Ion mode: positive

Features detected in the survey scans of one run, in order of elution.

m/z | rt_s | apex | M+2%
524.508 | 942 | 4.2e1 | -
652.656 | 942 | 3.4e1 | -
555.568 | 942 | 2.8e1 | -
245.882 | 942 | 2.7e1 | -
615.567 | 942 | 2.2e1 | -
587.524 | 942 | 2.0e1 | -
671.622 | 942 | 1.8e1 | -
584.602 | 942 | 1.7e1 | -
102.129 | 942 | 1.5e1 | -
182.961 | 942 | 4.8e1 | -
670.608 | 942 | 2.6e1 | -
621.610 | 942 | 2.5e1 | -
453.786 | 942 | 2.0e1 | -
527.542 | 942 | 1.5e1 | -
536.516 | 943 | 5.4e1 | -
548.510 | 943 | 5.0e1 | -
618.590 | 943 | 4.8e1 | -
646.618 | 943 | 3.6e1 | -
494.466 | 943 | 3.5e1 | -
575.527 | 943 | 2.6e1 | -
583.592 | 943 | 2.1e1 | -
273.164 | 943 | 1.3e1 | -
660.631 | 943 | 3.9e1 | -
638.657 | 943 | 3.8e1 | -
553.544 | 943 | 3.7e1 | -
642.585 | 943 | 2.9e1 | -
544.491 | 943 | 2.3e1 | -
112.087 | 943 | 1.8e1 | -
632.609 | 944 | 5.6e1 | -
568.583 | 944 | 4.8e1 | -
650.652 | 944 | 4.0e1 | -
146.984 | 944 | 3.3e1 | -
611.618 | 944 | 2.6e1 | -
101.013 | 944 | 2.2e1 | -
751.520 | 944 | 1.5e1 | -
534.499 | 944 | 4.7e1 | -
565.550 | 944 | 3.7e1 | -
546.497 | 944 | 3.0e1 | -
927.229 | 944 | 2.8e1 | -
556.581 | 944 | 2.3e1 | -
506.474 | 944 | 2.1e1 | -
668.606 | 944 | 2.0e1 | -
665.672 | 944 | 1.6e1 | -
599.523 | 944 | 1.4e1 | -
496.490 | 945 | 2.8e1 | -
539.526 | 945 | 2.6e1 | -
690.670 | 945 | 2.2e1 | -
472.481 | 945 | 9.1e0 | -
105.957 | 945 | 7.1e0 | -
603.553 | 945 | 3.2e1 | -
520.477 | 945 | 2.8e1 | -
508.472 | 945 | 2.8e1 | -
619.592 | 945 | 2.7e1 | -
539.536 | 945 | 2.6e1 | -
631.597 | 945 | 2.4e1 | -
715.191 | 945 | 2.0e1 | -
675.655 | 945 | 1.7e1 | -
486.516 | 945 | 1.1e1 | -
438.404 | 945 | 1.0e1 | -
694.707 | 946 | 2.3e1 | -
591.560 | 946 | 3.8e1 | -
284.911 | 946 | 2.8e1 | -
523.490 | 946 | 2.3e1 | -
509.347 | 946 | 2.0e1 | -
842.517 | 946 | 1.4e1 | -
182.963 | 947 | 3.7e1 | -
567.567 | 947 | 3.4e1 | -
565.541 | 947 | 3.4e1 | -
560.512 | 947 | 3.2e1 | -
659.624 | 947 | 1.7e1 | -
458.469 | 947 | 8.6e0 | -
632.599 | 947 | 4.5e1 | -
522.484 | 947 | 3.8e1 | -
570.586 | 947 | 2.6e1 | -
549.515 | 947 | 2.4e1 | -
602.562 | 948 | 5.1e1 | -
536.503 | 948 | 4.5e1 | -
610.622 | 948 | 4.2e1 | -
339.347 | 948 | 3.9e1 | -
563.519 | 948 | 2.8e1 | -
142.993 | 948 | 2.4e1 | -
401.284 | 948 | 1.7e1 | -
452.405 | 948 | 1.4e1 | -
149.026 | 948 | 1.2e1 | -
666.678 | 948 | 2.8e1 | -
532.471 | 948 | 2.4e1 | -
527.531 | 948 | 2.0e1 | -
394.355 | 948 | 1.4e1 | -
114.017 | 948 | 1.2e1 | -
636.628 | 949 | 4.7e1 | -
582.586 | 949 | 4.6e1 | -
702.671 | 949 | 2.9e1 | -
673.625 | 949 | 2.8e1 | -
562.534 | 949 | 5.7e1 | -
638.646 | 949 | 4.4e1 | -
574.528 | 949 | 4.1e1 | -
630.592 | 949 | 4.1e1 | -
692.692 | 949 | 3.1e1 | -
498.495 | 949 | 2.7e1 | -
569.575 | 949 | 2.4e1 | -
790.590 | 949 | 9.1e0 | -
652.668 | 950 | 3.7e1 | -
146.982 | 950 | 3.6e1 | -
313.242 | 950 | 2.2e1 | -
558.492 | 950 | 2.2e1 | -
637.379 | 950 | 1.8e1 | -
512.411 | 950 | 1.4e1 | -
147.933 | 950 | 1.0e1 | -
607.590 | 950 | 3.8e1 | -
555.573 | 950 | 2.9e1 | -
861.472 | 950 | 2.5e1 | -
663.652 | 950 | 2.4e1 | -
165.994 | 950 | 1.7e1 | -
541.545 | 950 | 1.7e1 | -
622.617 | 951 | 5.5e1 | -
646.628 | 951 | 5.4e1 | -
588.549 | 951 | 4.7e1 | -
619.584 | 951 | 3.7e1 | -
645.596 | 951 | 2.6e1 | -
354.192 | 951 | 2.5e1 | -
682.705 | 951 | 1.7e1 | -
538.527 | 951 | 5.8e1 | -
624.641 | 951 | 4.2e1 | -
512.516 | 951 | 4.0e1 | -
245.885 | 951 | 2.8e1 | -
453.782 | 951 | 2.3e1 | -
165.987 | 951 | 1.8e1 | -
567.568 | 952 | 3.7e1 | -
339.343 | 952 | 3.4e1 | -
102.092 | 952 | 1.0e1 | -
595.583 | 952 | 3.8e1 | -
676.655 | 952 | 3.2e1 | -
625.634 | 952 | 2.6e1 | -
670.624 | 952 | 2.6e1 | -
217.102 | 952 | 1.6e1 | -
243.885 | 953 | 5.0e1 | -
560.502 | 953 | 3.6e1 | -
623.618 | 953 | 3.5e1 | -
621.605 | 953 | 3.4e1 | -
600.546 | 953 | 3.4e1 | -
678.687 | 953 | 3.3e1 | -
546.507 | 953 | 3.2e1 | -
103.958 | 953 | 2.4e1 | -
601.531 | 953 | 2.3e1 | -
702.692 | 953 | 2.2e1 | -
521.468 | 953 | 2.2e1 | -
705.529 | 953 | 1.2e1 | -
478.440 | 953 | 1.1e1 | -
149.020 | 953 | 1.0e1 | -
618.588 | 953 | 5.5e1 | -
540.547 | 953 | 4.8e1 | -
586.529 | 953 | 3.3e1 | -
563.540 | 953 | 2.4e1 | -
712.635 | 953 | 1.9e1 | -
485.478 | 953 | 1.0e1 | -
632.605 | 954 | 4.9e1 | -
593.575 | 954 | 4.6e1 | -
407.333 | 954 | 3.6e1 | -
609.604 | 954 | 3.6e1 | -
563.525 | 954 | 3.1e1 | -
561.518 | 954 | 2.2e1 | -
663.658 | 954 | 1.9e1 | -
514.539 | 954 | 1.8e1 | -
486.494 | 954 | 1.3e1 | -
650.654 | 954 | 4.5e1 | -
510.497 | 954 | 4.1e1 | -
674.656 | 954 | 3.9e1 | -
101.506 | 954 | 1.9e1 | -
605.567 | 955 | 4.1e1 | -
534.497 | 955 | 3.8e1 | -
528.548 | 955 | 2.2e1 | -
675.646 | 955 | 1.8e1 | -
630.583 | 955 | 4.2e1 | -
628.572 | 955 | 3.2e1 | -
445.320 | 955 | 2.3e1 | -
720.728 | 955 | 2.2e1 | -
547.491 | 955 | 1.8e1 | -
245.882 | 955 | 1.6e1 | -
313.227 | 955 | 1.5e1 | -
335.277 | 955 | 1.4e1 | -
492.444 | 956 | 1.6e1 | -
662.655 | 956 | 4.3e1 | -
638.629 | 956 | 4.2e1 | -
548.507 | 956 | 3.9e1 | -
243.890 | 956 | 3.9e1 | -
690.674 | 956 | 3.6e1 | -
551.530 | 956 | 3.1e1 | -
591.560 | 957 | 4.2e1 | -
140.999 | 957 | 3.4e1 | -
495.319 | 957 | 1.2e1 | -
648.630 | 957 | 5.5e1 | -
650.640 | 957 | 5.3e1 | -
540.540 | 957 | 4.8e1 | -
182.193 | 957 | 3.7e1 | -
508.469 | 957 | 3.2e1 | -
518.450 | 957 | 2.1e1 | -
562.523 | 958 | 5.5e1 | -
932.631 | 958 | 4.3e1 | -
510.507 | 958 | 3.6e1 | -
506.461 | 958 | 2.2e1 | -
